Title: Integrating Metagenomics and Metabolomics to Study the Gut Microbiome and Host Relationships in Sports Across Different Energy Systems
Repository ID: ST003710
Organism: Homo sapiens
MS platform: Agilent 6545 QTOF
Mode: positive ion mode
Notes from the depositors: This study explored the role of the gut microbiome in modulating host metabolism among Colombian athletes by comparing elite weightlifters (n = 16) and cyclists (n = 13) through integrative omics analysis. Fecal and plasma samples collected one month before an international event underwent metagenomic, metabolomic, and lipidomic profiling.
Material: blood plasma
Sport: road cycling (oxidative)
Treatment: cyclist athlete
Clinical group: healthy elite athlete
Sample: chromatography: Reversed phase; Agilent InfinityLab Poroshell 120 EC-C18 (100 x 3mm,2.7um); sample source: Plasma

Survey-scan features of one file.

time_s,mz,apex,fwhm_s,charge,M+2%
984,864.509,1.4e3,24,-,-
984,797.701,1.4e3,7,-,-
984,914.676,1.3e3,9,-,-
985,814.687,6.0e3,202,-,-
985,852.252,2.7e3,12,-,-
985,754.569,2.3e3,6,-,-
985,700.524,2.0e3,9,-,-
985,80.940,1.8e3,18,-,-
985,751.564,1.7e3,9,-,-
985,817.632,1.6e3,39,-,-
985,898.651,1.5e3,5,-,-
986,850.252,4.0e3,12,-,-
986,1052.770,3.4e3,5,-,-
986,527.390,2.4e3,4,-,-
986,116.972,2.2e3,22,-,-
986,631.485,2.1e3,14,-,-
986,749.558,1.7e3,14,-,-
986,801.620,1.6e3,13,-,-
986,795.069,1.4e3,11,-,-
986,878.575,1.4e3,5,-,-
987,436.365,6.4e3,5,-,-
987,177.112,2.3e3,90,-,-
987,886.526,1.7e3,5,-,-
987,503.408,1.6e3,14,-,-
987,924.478,1.6e3,8,-,-
987,825.615,1.4e3,5,-,-
988,799.668,5.6e3,192,-,-
988,752.561,4.0e3,197,-,-
988,920.468,2.8e3,105,-,-
988,782.060,2.3e3,15,-,-
988,726.590,1.6e3,5,-,-
988,842.492,1.3e3,17,-,-
989,1008.741,4.0e3,6,-,-
989,851.253,3.2e3,11,-,-
989,504.875,3.0e3,5,2,-
989,830.632,1.5e3,7,-,-
989,372.295,1.3e3,6,-,-
990,731.544,8.1e3,48,-,-
990,319.300,4.6e3,5,-,-
990,184.088,3.6e3,6,-,-
